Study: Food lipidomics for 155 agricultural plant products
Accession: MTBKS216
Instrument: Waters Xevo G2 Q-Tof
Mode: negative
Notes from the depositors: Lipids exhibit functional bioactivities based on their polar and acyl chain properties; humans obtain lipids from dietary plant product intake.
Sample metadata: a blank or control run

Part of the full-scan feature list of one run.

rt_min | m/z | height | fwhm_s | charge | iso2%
3.00 | 261.896 | 3.9e2 | 1 | - | -
3.00 | 116.021 | 9.3e1 | 3 | - | -
3.00 | 146.966 | 2.7e2 | 2 | - | -
3.01 | 182.838 | 2.3e2 | 1 | - | -
3.02 | 255.823 | 3.6e2 | 3 | - | -
3.02 | 134.039 | 1.6e2 | 2 | - | -
3.03 | 106.041 | 2.0e2 | 3 | - | -
3.03 | 318.718 | 1.5e2 | 4 | - | -
3.03 | 122.037 | 2.2e2 | 1 | - | -
3.04 | 399.931 | 9.8e1 | 2 | - | -
3.05 | 111.007 | 8.6e1 | 2 | - | -
3.05 | 324.718 | 2.1e2 | 2 | - | -
3.05 | 100.931 | 1.3e2 | 5 | - | -
3.06 | 164.833 | 1.7e2 | 3 | - | -
3.06 | 259.818 | 1.7e2 | 4 | - | -
3.06 | 187.861 | 3.6e2 | 3 | - | -
3.06 | 134.038 | 2.8e2 | 1 | - | -
3.06 | 189.858 | 3.9e2 | 4 | - | -
3.06 | 169.874 | 9.8e1 | 1 | - | -
3.07 | 214.886 | 1.1e2 | 2 | - | -
3.07 | 197.904 | 1.4e2 | 2 | - | -
3.07 | 223.842 | 1.2e2 | 2 | - | -
3.08 | 191.019 | 3.4e2 | 2 | - | -
3.08 | 162.839 | 3.2e2 | 2 | - | -
3.08 | 144.879 | 2.1e2 | 2 | - | -
3.08 | 136.049 | 1.6e2 | 2 | - | -
3.08 | 143.865 | 1.6e2 | 2 | - | -
3.09 | 169.871 | 5.8e1 | 1 | - | -
3.09 | 243.899 | 4.0e2 | 4 | - | -
3.09 | 123.055 | 1.5e2 | 2 | - | -
3.10 | 142.040 | 1.8e2 | 1 | - | -
3.10 | 116.027 | 9.4e1 | 3 | - | -
3.11 | 263.886 | 2.4e2 | 1 | - | -
3.11 | 144.887 | 2.0e2 | 2 | - | -
3.11 | 168.888 | 1.5e2 | 4 | - | -
3.11 | 324.714 | 2.0e2 | 2 | - | -
3.11 | 299.200 | 2.6e2 | 2 | - | -
3.12 | 188.856 | 1.6e2 | 4 | - | -
3.12 | 136.050 | 1.9e2 | 3 | - | -
3.13 | 320.718 | 3.2e2 | 1 | - | -
3.13 | 160.835 | 2.1e2 | 2 | - | -
3.13 | 257.819 | 3.6e2 | 3 | - | -
3.13 | 109.043 | 3.3e2 | 2 | - | -
3.13 | 146.963 | 3.2e2 | 2 | - | -
3.13 | 142.879 | 2.9e2 | 3 | - | -
3.13 | 223.836 | 2.0e2 | 3 | - | -
3.14 | 167.874 | 2.2e2 | 2 | - | -
3.15 | 162.839 | 2.3e2 | 2 | - | -
3.15 | 177.903 | 1.2e2 | 3 | - | -
3.16 | 143.861 | 1.9e2 | 2 | - | -
3.16 | 144.882 | 3.5e2 | 4 | - | -
3.16 | 143.866 | 2.1e2 | 2 | - | -
3.17 | 255.826 | 3.3e2 | 1 | - | -
3.17 | 401.928 | 1.7e2 | 1 | - | -
3.17 | 218.877 | 1.3e2 | 2 | - | -
3.17 | 142.884 | 3.1e2 | 2 | - | -
3.17 | 297.872 | 2.0e2 | 2 | - | -
3.17 | 107.029 | 1.4e2 | 2 | - | -
3.17 | 201.796 | 1.4e2 | 3 | - | -
3.18 | 322.714 | 3.3e2 | 2 | - | -
3.18 | 339.920 | 1.1e2 | 2 | - | -
3.18 | 189.856 | 2.1e2 | 3 | - | -
3.18 | 245.899 | 1.1e2 | 2 | - | -
3.19 | 141.868 | 2.2e2 | 5 | - | -
3.19 | 132.869 | 6.8e1 | 1 | - | -
3.19 | 257.824 | 2.6e2 | 4 | - | -
3.20 | 121.040 | 1.1e2 | 4 | - | -
3.20 | 162.839 | 2.1e2 | 2 | - | -
3.20 | 157.050 | 1.4e2 | 1 | - | -
3.20 | 134.038 | 1.3e2 | 4 | - | -
3.20 | 216.876 | 1.3e2 | 1 | - | -
3.21 | 191.015 | 3.2e2 | 2 | - | -
3.21 | 187.864 | 2.7e2 | 5 | - | -
3.22 | 322.718 | 3.6e2 | 5 | - | -
3.23 | 106.044 | 1.8e2 | 2 | - | -
3.24 | 261.891 | 3.8e2 | 1 | - | -
3.24 | 189.866 | 2.2e2 | 1 | - | -
3.24 | 134.862 | 9.7e1 | 1 | - | -
3.25 | 111.007 | 3.2e2 | 7 | - | -
3.26 | 320.719 | 3.9e2 | 7 | - | -
3.26 | 162.841 | 3.4e2 | 4 | - | -
3.26 | 299.205 | 2.0e2 | 4 | - | -
3.26 | 142.887 | 1.5e2 | 2 | - | -
3.27 | 257.817 | 4.0e2 | 4 | - | -
3.27 | 160.840 | 3.6e2 | 2 | - | -
3.28 | 148.053 | 2.3e2 | 2 | - | -
3.28 | 146.968 | 2.3e2 | 3 | - | -
3.28 | 144.055 | 6.1e1 | 3 | - | -
3.29 | 299.198 | 3.2e2 | 2 | - | -
3.29 | 144.881 | 2.4e2 | 4 | - | -
3.30 | 109.035 | 1.9e2 | 1 | - | -
3.30 | 124.051 | 1.3e2 | 2 | - | -
3.30 | 134.035 | 9.0e1 | 2 | - | -
3.30 | 214.881 | 8.4e1 | 2 | - | -
3.31 | 255.821 | 3.9e2 | 2 | - | -
3.31 | 142.884 | 2.8e2 | 3 | - | -
3.32 | 201.803 | 1.7e2 | 5 | - | -
3.32 | 141.864 | 1.2e2 | 2 | - | -
3.32 | 199.805 | 3.5e2 | 2 | - | -
3.33 | 167.877 | 2.2e2 | 2 | - | -
3.33 | 364.897 | 1.2e2 | 2 | - | -
3.33 | 225.927 | 1.9e2 | 2 | - | -
3.33 | 261.898 | 1.9e2 | 6 | - | -
3.34 | 100.933 | 3.3e2 | 2 | - | -
3.34 | 137.009 | 9.4e1 | 2 | - | -
3.35 | 121.039 | 2.6e2 | 3 | - | -
3.35 | 137.032 | 1.7e2 | 2 | - | -
3.35 | 318.720 | 1.6e2 | 2 | - | -
3.35 | 324.715 | 2.4e2 | 2 | - | -
3.35 | 189.854 | 9.9e1 | 2 | - | -
3.35 | 107.026 | 2.7e2 | 1 | - | -
3.35 | 168.892 | 1.7e2 | 2 | - | -
3.36 | 160.847 | 3.6e2 | 2 | - | -
3.37 | 106.041 | 1.2e2 | 3 | - | -
3.38 | 288.754 | 2.4e2 | 1 | - | -
3.38 | 121.043 | 1.3e2 | 2 | - | -
3.38 | 297.870 | 1.2e2 | 1 | - | -
3.38 | 226.897 | 8.7e1 | 2 | - | -
3.39 | 243.901 | 3.3e2 | 5 | - | -
3.39 | 199.797 | 1.7e2 | 3 | - | -
3.40 | 255.823 | 3.5e2 | 2 | - | -
3.40 | 217.851 | 1.3e2 | 2 | - | -
3.40 | 324.717 | 3.4e2 | 2 | - | -
3.40 | 299.202 | 3.3e2 | 3 | - | -
3.40 | 243.891 | 2.0e2 | 2 | - | -
3.41 | 134.035 | 1.9e2 | 2 | - | -
3.41 | 430.638 | 1.1e2 | 2 | - | -
3.41 | 107.022 | 1.8e2 | 2 | - | -
3.41 | 182.838 | 1.7e2 | 2 | - | -
3.42 | 160.049 | 1.3e2 | 2 | - | -
3.42 | 164.839 | 3.0e2 | 1 | - | -
3.42 | 191.021 | 2.6e2 | 2 | - | -
3.42 | 255.828 | 2.5e2 | 2 | - | -
3.42 | 322.711 | 3.7e2 | 2 | - | -
3.42 | 124.051 | 2.5e2 | 2 | - | -
3.43 | 320.719 | 4.0e2 | 2 | - | -
3.43 | 299.870 | 1.3e2 | 3 | - | -
3.43 | 141.868 | 2.1e2 | 4 | - | -
3.43 | 100.936 | 1.2e2 | 2 | - | -
3.44 | 137.034 | 2.8e2 | 2 | - | -
3.44 | 107.027 | 9.2e1 | 1 | - | -
3.45 | 130.039 | 3.3e2 | 2 | - | -
3.45 | 168.889 | 3.0e2 | 2 | - | -
3.46 | 144.880 | 3.9e2 | 2 | - | -
3.46 | 322.714 | 3.2e2 | 6 | - | -
3.46 | 160.841 | 2.3e2 | 3 | - | -
3.47 | 297.875 | 1.6e2 | 3 | - | -
3.47 | 318.721 | 2.1e2 | 4 | - | -
3.47 | 121.033 | 2.6e2 | 2 | - | -
3.47 | 123.055 | 5.5e1 | 2 | - | -
3.48 | 162.838 | 4.0e2 | 6 | - | -
3.48 | 243.898 | 3.9e2 | 5 | - | -
3.48 | 119.026 | 1.9e2 | 4 | - | -
3.48 | 144.884 | 2.5e2 | 3 | - | -
3.50 | 255.821 | 3.6e2 | 6 | - | -
3.50 | 279.853 | 9.5e1 | 3 | - | -
3.51 | 142.882 | 2.8e2 | 3 | - | -
3.51 | 257.821 | 3.4e2 | 4 | - | -
3.51 | 121.043 | 1.7e2 | 4 | - | -
3.52 | 134.037 | 8.9e1 | 3 | - | -
3.53 | 146.968 | 2.8e2 | 2 | - | -
3.53 | 223.842 | 2.3e2 | 2 | - | -
3.54 | 107.028 | 1.5e2 | 3 | - | -
3.54 | 144.883 | 2.5e2 | 4 | - | -
3.55 | 187.860 | 2.9e2 | 2 | - | -
3.55 | 141.867 | 9.8e1 | 2 | - | -
3.56 | 199.803 | 2.7e2 | 3 | - | -
3.56 | 191.020 | 2.9e2 | 2 | - | -
3.56 | 168.885 | 9.7e1 | 2 | - | -
3.56 | 106.039 | 7.6e1 | 2 | - | -
3.57 | 245.899 | 2.5e2 | 2 | - | -
3.57 | 322.719 | 3.7e2 | 2 | - | -
3.57 | 259.812 | 1.8e2 | 2 | - | -
3.57 | 318.716 | 1.1e2 | 4 | - | -
3.58 | 123.057 | 1.7e2 | 2 | - | -
3.59 | 160.838 | 3.2e2 | 3 | - | -
3.59 | 263.894 | 2.3e2 | 2 | - | -
3.59 | 146.965 | 2.2e2 | 5 | - | -
3.59 | 320.712 | 2.5e2 | 2 | - | -
3.59 | 322.713 | 2.4e2 | 2 | - | -
3.60 | 142.881 | 3.1e2 | 3 | - | -
3.61 | 162.841 | 3.0e2 | 4 | - | -
3.62 | 110.045 | 9.1e1 | 3 | - | -
3.62 | 191.025 | 2.9e2 | 2 | - | -
3.62 | 143.868 | 8.7e1 | 4 | - | -
3.63 | 324.716 | 2.6e2 | 1 | - | -
3.63 | 136.050 | 1.2e2 | 4 | - | -
3.64 | 259.821 | 1.6e2 | 2 | - | -
3.64 | 142.885 | 3.1e2 | 2 | - | -
3.64 | 223.842 | 2.0e2 | 2 | - | -
3.64 | 123.058 | 1.8e2 | 3 | - | -
3.64 | 299.867 | 1.8e2 | 2 | - | -
3.64 | 100.932 | 1.9e2 | 3 | - | -
3.65 | 191.854 | 1.5e2 | 2 | - | -
3.65 | 133.039 | 1.2e2 | 3 | - | -
3.65 | 170.881 | 9.7e1 | 2 | - | -
3.65 | 210.947 | 8.9e1 | 2 | - | -
3.65 | 263.894 | 1.4e2 | 3 | - | -
3.66 | 156.893 | 2.0e2 | 3 | - | -
3.66 | 121.038 | 1.8e2 | 2 | - | -
3.67 | 199.804 | 3.1e2 | 2 | - | -
3.67 | 182.837 | 2.0e2 | 4 | - | -
3.67 | 164.839 | 1.2e2 | 2 | - | -
3.67 | 148.052 | 1.8e2 | 2 | - | -
3.67 | 324.715 | 1.4e2 | 1 | - | -
3.67 | 130.044 | 1.2e2 | 2 | - | -
3.68 | 146.966 | 2.6e2 | 2 | - | -
3.69 | 142.882 | 2.9e2 | 2 | - | -
3.69 | 261.895 | 2.8e2 | 2 | - | -
3.69 | 137.010 | 1.4e2 | 1 | - | -
3.69 | 174.073 | 1.3e2 | 2 | - | -
3.69 | 136.050 | 4.0e2 | 2 | - | -
3.69 | 181.942 | 7.5e1 | 3 | - | -
3.70 | 162.840 | 2.4e2 | 5 | - | -
3.70 | 134.036 | 1.1e2 | 2 | - | -
3.71 | 144.880 | 2.6e2 | 2 | - | -
3.72 | 158.978 | 1.9e2 | 3 | - | -
3.73 | 187.858 | 2.4e2 | 5 | - | -
3.73 | 106.043 | 1.8e2 | 2 | - | -
3.73 | 220.850 | 9.1e1 | 2 | - | -
3.74 | 255.826 | 3.5e2 | 6 | - | -
3.74 | 261.902 | 1.4e2 | 3 | - | -
3.75 | 157.045 | 8.2e1 | 3 | - | -
3.75 | 199.804 | 2.4e2 | 4 | - | -
3.75 | 107.024 | 1.5e2 | 6 | - | -
3.76 | 143.864 | 1.1e2 | 3 | - | -
3.76 | 146.877 | 2.3e2 | 2 | - | -
3.76 | 261.893 | 1.8e2 | 2 | - | -
3.77 | 255.819 | 2.8e2 | 2 | - | -
3.78 | 146.967 | 2.6e2 | 2 | - | -
3.78 | 223.834 | 2.0e2 | 2 | - | -
3.78 | 191.025 | 1.5e2 | 3 | - | -
3.78 | 222.792 | 7.8e1 | 2 | - | -
3.78 | 121.044 | 9.7e1 | 2 | - | -
3.79 | 216.879 | 1.8e2 | 2 | - | -
3.79 | 141.865 | 2.0e2 | 2 | - | -
3.80 | 160.839 | 1.7e2 | 2 | - | -
3.80 | 181.937 | 1.2e2 | 2 | - | -
3.80 | 160.844 | 3.6e2 | 2 | - | -
3.80 | 144.881 | 3.3e2 | 5 | - | -
3.81 | 162.893 | 1.1e2 | 3 | - | -
3.81 | 261.893 | 1.8e2 | 2 | - | -
3.81 | 143.867 | 1.6e2 | 1 | - | -
3.82 | 106.042 | 2.6e2 | 2 | - | -
3.82 | 136.051 | 2.2e2 | 4 | - | -
3.83 | 263.891 | 1.3e2 | 4 | - | -
3.83 | 157.054 | 8.5e1 | 3 | - | -
3.83 | 141.866 | 2.1e2 | 2 | - | -
3.84 | 146.965 | 2.6e2 | 5 | - | -
3.85 | 187.862 | 2.2e2 | 2 | - | -
3.86 | 695.465 | 1.0e2 | 2 | - | -
3.87 | 123.057 | 2.0e2 | 2 | - | -
3.87 | 182.839 | 1.3e2 | 4 | - | -
3.87 | 191.022 | 2.9e2 | 2 | - | -
3.88 | 142.883 | 1.6e2 | 6 | - | -
3.88 | 191.857 | 1.1e2 | 3 | - | -
3.88 | 162.840 | 3.3e2 | 4 | - | -
3.88 | 119.024 | 1.3e2 | 2 | - | -
3.89 | 257.814 | 2.6e2 | 3 | - | -
3.89 | 124.053 | 1.9e2 | 1 | - | -
3.90 | 320.722 | 3.5e2 | 2 | - | -
3.90 | 243.903 | 3.5e2 | 2 | - | -
3.91 | 160.844 | 3.4e2 | 3 | - | -
3.91 | 320.717 | 2.9e2 | 3 | - | -
3.91 | 216.907 | 1.6e2 | 2 | - | -
3.92 | 322.716 | 3.1e2 | 3 | - | -
3.92 | 148.053 | 1.5e2 | 2 | - | -
3.92 | 106.043 | 1.2e2 | 2 | - | -
3.93 | 216.879 | 1.4e2 | 2 | - | -
3.93 | 119.025 | 8.6e1 | 2 | - | -
3.94 | 318.721 | 2.0e2 | 2 | - | -
3.94 | 137.000 | 8.4e1 | 2 | - | -
3.95 | 257.821 | 3.0e2 | 3 | - | -
3.95 | 130.041 | 1.1e2 | 2 | - | -
3.95 | 257.825 | 2.5e2 | 2 | - | -
3.95 | 261.894 | 2.3e2 | 2 | - | -
3.96 | 107.025 | 9.6e1 | 2 | - | -
3.96 | 263.886 | 2.1e2 | 1 | - | -
3.97 | 146.873 | 1.1e2 | 2 | - | -
3.97 | 160.839 | 2.5e2 | 3 | - | -
3.98 | 146.968 | 2.4e2 | 2 | - | -
3.98 | 191.026 | 1.9e2 | 2 | - | -
3.98 | 106.041 | 1.2e2 | 3 | - | -
3.98 | 199.805 | 3.9e2 | 2 | - | -
3.98 | 162.845 | 3.1e2 | 2 | - | -
3.99 | 144.879 | 3.6e2 | 3 | - | -
3.99 | 158.973 | 3.1e2 | 1 | - | -
3.99 | 146.034 | 1.8e2 | 3 | - | -
3.99 | 167.876 | 1.3e2 | 1 | - | -
4.00 | 255.824 | 3.3e2 | 1 | - | -
4.00 | 324.715 | 1.8e2 | 3 | - | -
4.00 | 144.886 | 2.0e2 | 2 | - | -
4.00 | 168.887 | 1.9e2 | 2 | - | -
4.00 | 122.037 | 8.6e1 | 2 | - | -
4.01 | 100.933 | 2.5e2 | 2 | - | -
4.02 | 187.863 | 1.3e2 | 2 | - | -
4.02 | 109.042 | 3.8e2 | 2 | - | -
4.02 | 216.881 | 2.4e2 | 2 | - | -
4.02 | 107.024 | 2.1e2 | 1 | - | -
4.02 | 245.893 | 1.0e2 | 2 | - | -
4.03 | 222.843 | 1.0e2 | 4 | - | -
4.03 | 318.721 | 1.8e2 | 3 | - | -
4.03 | 144.022 | 1.7e2 | 2 | - | -
4.03 | 399.915 | 1.2e2 | 3 | - | -
4.04 | 144.881 | 3.1e2 | 2 | - | -
4.04 | 142.882 | 3.3e2 | 3 | - | -
4.04 | 148.049 | 2.9e2 | 1 | - | -
4.04 | 134.039 | 1.4e2 | 3 | - | -
4.04 | 116.022 | 1.2e2 | 2 | - | -
4.05 | 137.010 | 1.4e2 | 2 | - | -
4.05 | 323.863 | 8.1e1 | 2 | - | -
4.05 | 257.817 | 2.8e2 | 3 | - | -
4.05 | 299.201 | 2.2e2 | 3 | - | -
4.05 | 157.933 | 1.2e2 | 3 | - | -
4.05 | 216.877 | 1.8e2 | 1 | - | -
4.05 | 187.939 | 1.1e2 | 2 | - | -
4.06 | 130.038 | 3.3e2 | 3 | - | -
4.06 | 144.878 | 2.2e2 | 2 | - | -
4.06 | 189.859 | 1.9e2 | 3 | - | -
4.06 | 286.760 | 4.1e1 | 1 | - | -
4.07 | 671.484 | 9.6e1 | 3 | - | -
4.07 | 162.839 | 2.9e2 | 4 | - | -
4.07 | 146.876 | 1.2e2 | 2 | - | -
4.08 | 100.935 | 2.8e2 | 4 | - | -
4.08 | 324.711 | 1.5e2 | 2 | - | -
4.08 | 142.884 | 2.6e2 | 3 | - | -
4.08 | 261.896 | 2.1e2 | 5 | - | -
4.09 | 135.055 | 9.5e1 | 2 | - | -
4.09 | 216.878 | 2.1e2 | 2 | - | -
4.10 | 187.865 | 2.5e2 | 2 | - | -
4.10 | 189.863 | 2.2e2 | 3 | - | -
4.10 | 245.891 | 2.0e2 | 2 | - | -
4.10 | 158.974 | 3.1e2 | 1 | - | -
4.10 | 160.843 | 2.7e2 | 3 | - | -
4.10 | 134.033 | 1.0e2 | 2 | - | -
4.10 | 121.033 | 3.2e2 | 2 | - | -
4.11 | 119.030 | 3.3e2 | 1 | - | -
4.11 | 261.891 | 2.0e2 | 2 | - | -
4.12 | 142.880 | 2.9e2 | 2 | - | -
4.13 | 263.889 | 2.4e2 | 2 | - | -
4.13 | 107.024 | 2.4e2 | 4 | - | -
4.13 | 143.868 | 8.3e1 | 2 | - | -
4.14 | 136.053 | 1.6e2 | 4 | - | -
4.15 | 197.804 | 3.8e2 | 1 | - | -
4.15 | 169.875 | 2.1e2 | 3 | - | -
4.15 | 148.055 | 1.7e2 | 2 | - | -
4.15 | 106.041 | 1.6e2 | 3 | - | -
4.15 | 318.723 | 1.5e2 | 2 | - | -
4.16 | 257.824 | 3.0e2 | 4 | - | -
4.16 | 191.021 | 3.0e2 | 4 | - | -
4.16 | 137.033 | 2.0e2 | 2 | - | -
4.16 | 160.840 | 1.7e2 | 3 | - | -
4.17 | 324.715 | 1.9e2 | 4 | - | -
4.18 | 182.839 | 2.7e2 | 2 | - | -
4.18 | 299.865 | 1.3e2 | 2 | - | -
4.18 | 148.052 | 1.2e2 | 2 | - | -
4.18 | 100.932 | 2.9e2 | 2 | - | -
4.18 | 255.822 | 2.7e2 | 3 | - | -
4.18 | 134.036 | 1.4e2 | 3 | - | -
4.19 | 162.840 | 2.8e2 | 1 | - | -
4.19 | 299.203 | 1.8e2 | 2 | - | -
4.19 | 144.878 | 3.6e2 | 2 | - | -
4.19 | 130.043 | 1.0e2 | 3 | - | -
4.20 | 142.885 | 1.4e2 | 3 | - | -
4.20 | 131.035 | 5.7e1 | 3 | - | -
4.21 | 320.721 | 3.8e2 | 3 | - | -
4.21 | 293.179 | 9.4e1 | 2 | - | -
4.22 | 100.932 | 2.9e2 | 5 | - | -
4.22 | 401.918 | 6.2e1 | 1 | - | -
4.23 | 199.805 | 2.7e2 | 5 | - | -
4.23 | 191.018 | 1.4e2 | 2 | - | -
4.24 | 158.974 | 1.3e2 | 2 | - | -
4.25 | 257.820 | 3.3e2 | 3 | - | -
4.25 | 189.859 | 2.1e2 | 4 | - | -
4.25 | 123.056 | 1.7e2 | 3 | - | -
4.26 | 216.878 | 2.9e2 | 2 | - | -
4.27 | 162.842 | 1.8e2 | 2 | - | -
4.27 | 142.040 | 8.1e1 | 1 | - | -
4.27 | 299.197 | 2.5e2 | 4 | - | -
4.27 | 116.024 | 1.9e2 | 3 | - | -
4.27 | 199.810 | 3.8e2 | 4 | - | -
4.27 | 216.918 | 8.2e1 | 1 | - | -
4.28 | 107.027 | 2.0e2 | 1 | - | -
4.28 | 158.978 | 2.5e2 | 2 | - | -
4.28 | 134.036 | 2.4e2 | 3 | - | -
4.29 | 324.707 | 2.0e2 | 1 | - | -
4.29 | 144.882 | 3.5e2 | 2 | - | -
4.29 | 255.824 | 3.2e2 | 1 | - | -
4.30 | 111.018 | 5.7e1 | 2 | - | -
4.31 | 162.839 | 3.3e2 | 4 | - | -
4.31 | 322.722 | 3.2e2 | 2 | - | -
4.32 | 146.966 | 3.2e2 | 1 | - | -
4.32 | 257.820 | 2.9e2 | 2 | - | -
4.32 | 299.202 | 2.9e2 | 3 | - | -
4.32 | 216.878 | 2.0e2 | 2 | - | -
4.32 | 187.862 | 2.0e2 | 2 | - | -
4.32 | 121.043 | 2.4e2 | 2 | - | -
4.32 | 320.716 | 3.3e2 | 3 | - | -
4.32 | 261.891 | 2.0e2 | 3 | - | -
4.33 | 169.878 | 1.2e2 | 2 | - | -
